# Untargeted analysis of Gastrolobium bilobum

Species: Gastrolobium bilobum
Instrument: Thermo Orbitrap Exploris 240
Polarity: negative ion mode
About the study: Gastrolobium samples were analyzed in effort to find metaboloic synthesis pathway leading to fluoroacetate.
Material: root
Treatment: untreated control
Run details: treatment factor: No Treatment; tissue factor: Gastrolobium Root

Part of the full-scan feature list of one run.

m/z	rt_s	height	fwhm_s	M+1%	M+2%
502.8585	160	6.4e4	6	-	-
172.8679	160	3.0e5	14	-	-
242.9435	160	2.0e5	17	-	-
128.8781	160	7.3e4	11	-	-
126.8810	160	1.1e5	9	-	-
518.8317	160	7.2e4	9	-	-
353.8488	160	4.5e4	2	-	-
275.8798	160	5.4e4	11	-	-
310.8798	160	6.0e4	4	-	-
191.9286	160	4.7e4	1	-	-
456.8105	161	4.9e4	4	-	-
337.8610	161	4.6e4	2	-	-
318.8910	161	5.3e4	7	-	-
340.8356	161	4.3e4	1	-	-
248.9095	161	4.8e4	7	-	-
192.9285	162	4.3e4	2	-	-
113.9889	162	1.5e5	14	-	-
176.9522	162	5.0e4	2	-	-
161.0455	162	4.5e4	1	-	-
100.9049	162	7.0e4	3	-	-
128.9595	162	4.8e4	1	-	-
388.8740	162	1.8e5	19	-	-
326.8524	162	7.0e4	15	-	-
229.0082	162	8.4e4	3	-	-
162.8391	163	9.2e4	7	-	-
187.9417	163	4.8e4	3	-	-
66.0098	164	9.9e4	1	-	-
228.9822	164	7.7e4	18	-	-
180.8620	164	6.4e4	2	-	-
182.9982	164	2.2e5	2	-	-
182.9992	164	1.9e5	2	-	-
87.0087	164	1.5e5	25	-	-
229.0087	164	1.1e5	2	-	-
192.9284	164	5.3e4	3	-	-
93.0206	164	1.6e5	2	-	-
182.9735	164	8.5e4	2	-	-
100.9049	164	6.5e4	2	-	-
135.0425	164	4.7e4	2	-	-
226.8012	165	4.7e4	4	-	-
100.9048	165	7.3e4	2	-	-
182.9779	165	2.1e5	18	-	-
183.0031	165	6.7e4	2	-	-
246.9877	166	4.6e4	3	-	-
79.0176	166	4.3e4	3	-	-
164.9284	166	4.3e4	2	-	-
182.9976	166	1.8e5	3	-	-
229.0084	166	8.3e4	2	-	-
340.8358	166	4.6e4	1	-	-
227.0541	166	7.4e4	7	-	-
91.0240	166	6.1e4	2	-	-
335.8912	166	5.5e4	2	-	-
160.8928	166	4.4e4	1	-	-
232.9320	167	5.6e4	5	-	-
174.8650	167	5.1e4	2	-	-
456.8614	168	6.5e4	14	-	-
170.8333	168	4.4e4	4	-	-
100.9051	168	8.0e4	2	-	-
190.8425	168	4.9e4	4	-	-
182.9802	168	1.9e5	1	-	-
182.9991	169	1.7e5	3	-	-
229.0087	169	9.2e4	1	-	-
100.9049	169	6.9e4	4	-	-
337.8612	169	5.1e4	5	-	-
163.0248	170	5.3e4	15	-	-
534.8040	170	6.2e4	9	-	-
183.0035	170	7.1e4	2	-	-
227.0570	170	7.2e4	2	-	-
121.0393	170	4.8e4	2	-	-
161.0456	170	5.5e4	8	-	-
96.0203	170	5.0e4	2	-	-
206.9790	170	4.4e4	2	-	-
248.8871	171	4.7e4	10	-	-
182.9991	171	1.6e5	1	-	-
164.9570	171	5.1e4	2	-	-
128.9595	171	5.0e4	6	-	-
178.8652	171	4.3e4	2	-	-
353.8489	172	6.1e4	10	-	-
206.9663	172	4.6e4	3	-	-
318.8909	172	5.1e4	1	-	-
93.0078	172	4.6e5	2	-	-
182.9990	172	1.5e5	2	-	-
256.9639	172	4.4e4	3	-	-
232.9319	172	4.5e4	4	-	-
178.8650	172	5.1e4	1	-	-
227.0567	172	7.8e4	2	-	-
100.9049	173	7.4e4	3	-	-
79.0176	173	5.2e4	3	-	-
191.9322	173	9.3e4	3	-	-
93.0078	173	5.2e5	1	-	-
289.9368	173	1.2e5	12	-	-
187.9417	173	5.0e4	12	-	-
160.0376	173	4.4e4	1	-	-
466.8165	174	1.2e5	18	-	-
239.9032	174	7.1e4	1	-	-
93.0079	174	4.6e5	2	-	-
180.9683	174	4.8e4	4	-	-
178.9725	174	4.6e4	1	-	-
203.0738	174	4.6e4	2	-	-
135.0424	174	4.3e4	2	-	-
207.9187	174	3.3e5	31	-	-
210.9497	174	9.2e4	8	-	-
285.9085	174	9.5e4	13	-	-
408.8229	174	4.5e4	4	-	-
100.9050	175	6.7e4	1	-	-
102.9488	175	1.8e5	34	-	-
258.9514	175	1.2e5	9	-	-
163.9288	175	9.1e4	6	-	-
257.9550	175	9.5e4	6	-	-
182.9991	175	2.1e5	2	-	-
229.0083	175	9.7e4	5	-	-
229.0087	176	1.1e5	3	-	-
328.8272	176	6.2e4	8	-	-
298.9575	176	4.7e4	4	-	-
337.8609	176	6.6e4	6	-	-
456.8610	176	6.2e4	2	-	-
203.0738	176	4.3e4	2	-	-
134.9880	176	5.7e4	3	-	-
228.9606	176	2.6e5	10	-	-
184.9504	176	7.6e4	6	-	-
208.9770	176	7.0e4	7	-	-
336.8588	176	5.2e5	32	-	-
136.9837	176	4.3e4	3	-	-
144.8944	176	5.0e4	3	-	-
152.9786	177	2.8e5	8	-	-
229.0071	177	1.2e5	5	-	-
100.9050	177	7.1e4	2	-	-
366.9846	177	1.2e5	7	-	-
306.9376	177	2.3e5	9	-	-
96.9696	177	1.8e5	17	-	-
154.9742	177	4.5e5	9	-	-
297.9849	177	8.4e4	3	-	-
144.9433	177	7.6e4	5	-	-
232.9521	177	8.3e4	7	-	-
342.8247	177	7.2e4	14	-	-
307.8559	177	5.5e4	11	-	-
226.8011	177	4.5e4	3	-	-
235.9261	177	2.3e5	29	-	-
231.9553	177	8.1e4	3	-	-
212.8817	177	7.8e4	11	-	-
207.9311	177	5.7e4	14	-	-
308.8636	177	8.8e4	5	-	-
258.9592	177	6.8e4	8	-	-
79.0176	177	4.7e4	2	-	-
114.9898	177	4.6e4	1	-	-
204.9565	178	2.4e5	8	-	-
326.8301	178	1.8e5	11	-	-
128.9750	178	6.0e4	6	-	-
93.0079	178	5.1e5	3	-	-
166.9937	178	1.7e5	37	-	-
275.8798	178	5.9e4	5	-	-
482.7892	178	7.1e4	4	-	-
180.9683	178	5.3e4	5	-	-
179.9812	178	7.8e4	5	-	-
232.7638	178	6.9e4	16	-	-
199.8868	178	1.4e5	15	-	-
234.7615	178	7.0e4	6	-	-
197.8898	179	4.0e5	18	-	-
280.9383	179	1.1e5	10	-	-
334.8635	179	9.1e4	7	-	-
163.0248	179	7.8e4	9	-	-
210.9836	179	1.4e5	19	-	-
376.8123	179	4.3e4	2	-	-
204.0854	179	7.2e4	8	-	-
224.9087	179	1.3e5	10	-	-
210.8841	179	9.1e4	10	-	-
174.9513	179	4.3e4	1	-	-
68.9960	180	2.1e5	44	-	-
100.9050	180	6.2e4	4	-	-
456.8612	180	4.5e4	2	-	-
180.9786	180	5.5e4	3	-	-
114.9898	180	5.3e4	4	-	-
194.9888	180	4.5e4	3	-	-
184.9928	180	1.6e5	29	-	-
153.9000	180	9.0e4	8	-	-
256.9639	180	5.1e4	1	-	-
178.8652	180	5.0e4	2	-	-
93.0079	181	4.9e5	1	-	-
206.9792	181	5.5e4	2	-	-
349.8674	181	4.7e4	1	-	-
182.9992	181	1.8e5	2	-	-
182.9779	181	2.1e5	25	-	-
230.9983	181	1.6e5	20	-	-
190.8884	181	5.5e4	4	-	-
242.8999	181	4.7e4	2	-	-
159.8868	181	9.0e4	14	-	-
187.9417	181	5.3e4	8	-	-
87.0087	181	1.7e5	8	-	-
228.9791	181	1.2e5	48	-	-
182.9713	181	4.7e4	1	-	-
232.9320	181	4.7e4	1	-	-
273.0203	181	4.6e4	3	-	-
346.9783	181	2.7e5	22	-	-
178.9574	181	5.8e4	2	-	-
80.0016	181	5.5e4	4	-	-
146.0346	182	5.5e4	2	-	-
202.0725	182	5.5e4	1	-	-
207.9311	182	4.9e4	1	-	-
158.9786	182	7.1e4	4	-	-
456.8616	182	4.7e4	1	-	-
196.8944	182	1.0e5	22	-	-
128.9595	182	4.5e4	6	-	-
75.0087	182	2.3e5	62	-	-
214.8799	182	1.1e5	10	-	-
79.0176	182	5.8e4	2	-	-
376.8123	182	5.9e4	10	-	-
227.0593	183	8.9e4	9	-	-
174.8649	183	4.8e4	7	-	-
161.0455	183	4.5e4	1	-	-
242.8998	183	4.7e4	8	-	-
340.8359	183	8.0e4	14	-	-
135.0425	183	5.2e4	1	-	-
476.7761	183	6.2e4	12	-	-
232.9448	183	4.6e4	2	-	-
112.9805	184	5.9e4	1	-	-
187.8610	184	2.6e5	19	-	-
100.9050	184	4.6e4	4	-	-
191.0198	184	1.5e5	41	-	-
163.9858	184	5.8e4	8	-	-
285.9087	185	6.6e4	2	-	-
456.8614	185	5.3e4	11	-	-
113.9889	185	1.9e5	30	-	-
182.9992	185	1.8e5	2	-	-
189.8581	185	1.8e5	21	-	-
244.9854	185	9.7e4	11	-	-
228.9821	185	8.7e4	10	-	-
386.8412	185	2.0e5	24	-	-
224.8035	185	1.0e5	7	-	-
87.0087	185	2.0e5	21	-	-
79.0176	186	5.8e4	5	-	-
161.0456	186	5.4e4	2	-	-
80.0016	186	5.3e4	2	-	-
404.8463	186	1.1e5	14	-	-
226.8012	186	7.4e4	4	-	-
296.9707	186	4.5e4	2	-	-
540.8213	186	4.3e4	2	-	-
173.9261	186	5.3e4	2	-	-
410.8123	186	5.7e4	13	-	-
182.9990	187	1.7e5	2	-	-
170.8333	187	5.5e4	9	-	-
232.9320	187	5.1e4	7	-	-
234.7613	187	4.6e4	1	-	-
472.8336	187	1.1e5	11	-	-
114.9899	187	4.7e4	7	-	-
264.8819	187	1.0e5	17	-	-
157.8719	187	6.1e4	5	-	-
142.8966	187	5.0e4	5	-	-
191.8553	188	5.5e4	3	-	-
408.8230	188	6.9e4	11	-	-
316.8747	188	4.7e4	1	-	-
226.9273	188	4.9e4	2	-	-
240.8709	188	4.3e4	1	-	-
101.9809	188	4.2e4	2	-	-
338.8591	188	4.3e4	1	-	-
161.0456	189	5.0e4	7	-	-
80.0016	189	4.9e4	8	-	-
316.9481	189	5.1e4	2	-	-
220.9625	189	5.1e4	1	-	-
79.0176	190	4.9e4	3	-	-
378.9183	190	5.0e4	7	-	-
234.7614	190	5.0e4	4	-	-
273.0204	190	5.7e4	18	-	-
135.0425	190	5.0e4	1	-	-
68.0016	191	1.2e5	4	-	-
183.0030	191	6.8e4	1	-	-
162.8391	191	2.6e5	21	-	-
118.9926	191	2.8e5	25	-	-
96.0203	191	4.8e4	3	-	-
182.9802	191	1.7e5	3	-	-
326.9034	192	2.8e5	21	-	-
229.0088	192	9.2e4	1	-	-
93.0079	192	4.8e5	3	-	-
394.8907	193	1.8e5	15	-	-
182.9746	193	6.6e4	1	-	-
228.9822	193	6.5e4	6	-	-
234.7615	193	4.7e4	4	-	-
258.9159	193	3.5e5	27	-	-
229.0082	193	7.7e4	2	-	-
182.9992	194	1.4e5	2	-	-
275.9061	194	5.1e4	10	-	-
128.9596	194	4.7e4	3	-	-
93.0078	194	4.4e5	1	-	-
91.0003	194	3.7e5	3	-	-
160.8420	194	2.6e5	21	-	-
182.9802	194	1.3e5	1	-	-
310.9310	194	7.5e4	11	-	-
183.0044	195	4.9e4	2	-	-
332.8694	195	8.0e4	11	-	-
93.0079	195	5.1e5	2	-	-
190.8883	195	4.8e4	8	-	-
144.9918	195	4.6e4	4	-	-
163.0248	195	4.6e4	7	-	-
384.8621	195	6.3e4	2	-	-
182.9989	196	1.4e5	1	-	-
164.8362	196	1.0e5	15	-	-
344.9791	196	7.4e4	17	-	-
157.8719	196	6.2e4	5	-	-
316.8747	196	7.0e4	5	-	-
400.8568	196	5.5e4	8	-	-
182.9778	196	1.4e5	6	-	-
183.0044	196	4.7e4	1	-	-
227.0538	197	5.6e4	4	-	-
254.9265	197	5.0e4	14	-	-
182.9985	198	1.2e5	2	-	-
237.8713	198	4.6e4	4	-	-
182.9802	198	1.2e5	3	-	-
238.9317	198	4.4e4	5	-	-
248.8870	198	7.2e4	3	-	-
161.0456	198	4.3e4	4	-	-
93.0079	199	4.7e5	3	-	-
159.8869	199	5.3e4	1	-	-
164.9570	199	1.1e5	17	-	-
155.8742	199	1.0e5	16	-	-
96.0204	199	4.4e4	1	-	-
79.0176	199	4.4e4	7	-	-
227.0582	199	6.5e4	3	-	-
144.9918	199	4.3e4	4	-	-
462.8785	199	5.3e4	4	-	-
129.9363	200	8.7e4	4	-	-
118.9926	201	2.6e5	4	-	-
247.9600	201	1.3e5	18	-	-
93.0079	201	4.4e5	13	-	-
227.0540	201	5.7e4	1	-	-
174.0021	202	4.7e4	7	-	-
194.9887	202	5.8e4	8	-	-
210.9692	202	4.4e4	7	-	-
197.9632	202	4.6e5	24	-	-
232.9445	202	7.5e4	18	-	-
248.9605	202	2.3e5	15	-	-
227.0567	202	6.0e4	3	-	-
384.9355	202	6.4e4	3	-	-
200.9864	202	4.9e4	4	-	-
212.9791	202	1.4e5	34	-	-
182.9994	202	9.5e4	2	-	-
238.9317	202	5.6e4	4	-	-
229.0089	202	4.8e4	1	-	-
170.8333	203	9.1e4	6	-	-
163.9858	203	5.3e4	2	-	-
181.9472	203	4.4e4	4	-	-
316.9480	203	1.3e5	12	-	-
172.8305	203	6.7e4	7	-	-
100.9336	203	5.2e5	2	-	-
116.9285	203	4.4e5	3	-	-
66.0098	203	8.1e4	2	-	-
240.8709	203	5.9e4	4	-	-
168.8363	204	5.6e4	5	-	-
121.0394	204	4.6e4	3	-	-
333.9383	205	4.5e4	7	-	-
273.8912	205	5.6e4	9	-	-
238.8702	205	4.8e4	6	-	-
102.9568	205	1.0e5	16	-	-
168.9894	205	8.8e4	15	-	-
101.9809	205	6.7e4	8	-	-
116.9285	205	5.5e5	1	-	-
129.9758	205	2.1e5	22	-	-
118.9254	205	1.2e5	1	-	-
227.0542	205	5.4e4	5	-	-
57.9757	205	4.6e4	5	-	-
129.9364	206	1.9e5	10	14	-
99.9258	206	1.2e5	10	-	-
119.9470	206	9.2e4	12	-	-
265.9506	206	5.2e4	6	-	-
196.9019	206	4.9e4	7	-	-
306.9192	206	4.3e4	7	-	-
171.9469	206	1.8e5	9	-	-
82.0285	206	4.4e4	2	-	-
330.8987	207	4.8e4	11	-	-
335.8912	207	4.8e4	3	-	-
174.9262	207	5.2e4	6	-	-
262.9118	207	5.2e4	6	-	-
213.8798	207	2.8e5	9	-	-
223.9085	207	6.8e4	9	-	-
119.9076	207	5.3e4	13	-	-
215.8768	208	1.2e5	8	-	-
101.9414	208	7.3e4	7	-	-
173.9262	208	3.5e5	12	-	-
195.9058	208	7.3e4	8	-	-
177.9031	208	1.0e5	8	-	-
117.9287	208	1.4e5	4	-	-
367.9064	208	5.7e4	9	-	-
194.9058	208	3.7e5	10	-	-
227.0584	208	5.8e4	5	-	-
68.9957	209	1.1e5	3	-	-
396.8913	209	5.4e4	9	-	-
328.9038	209	1.1e5	11	-	-
101.9337	210	4.3e5	3	-	-
145.9236	210	4.9e5	4	-	-
101.9337	210	4.6e5	1	-	-
318.7374	210	5.1e4	15	-	-
167.8367	210	2.6e5	11	-	-
171.8315	211	1.8e5	11	-	-
316.7392	211	1.1e5	2	-	-
101.9337	211	5.7e5	1	-	-
169.8340	211	3.2e5	11	-	-
91.0096	211	7.2e4	3	-	-
79.0176	211	4.7e4	7	-	-
96.0203	211	4.6e4	6	-	-
68.9958	211	1.0e5	5	-	-
184.9159	211	9.0e4	8	-	-
182.9001	212	4.7e4	6	-	-
173.8288	212	7.3e4	4	-	-
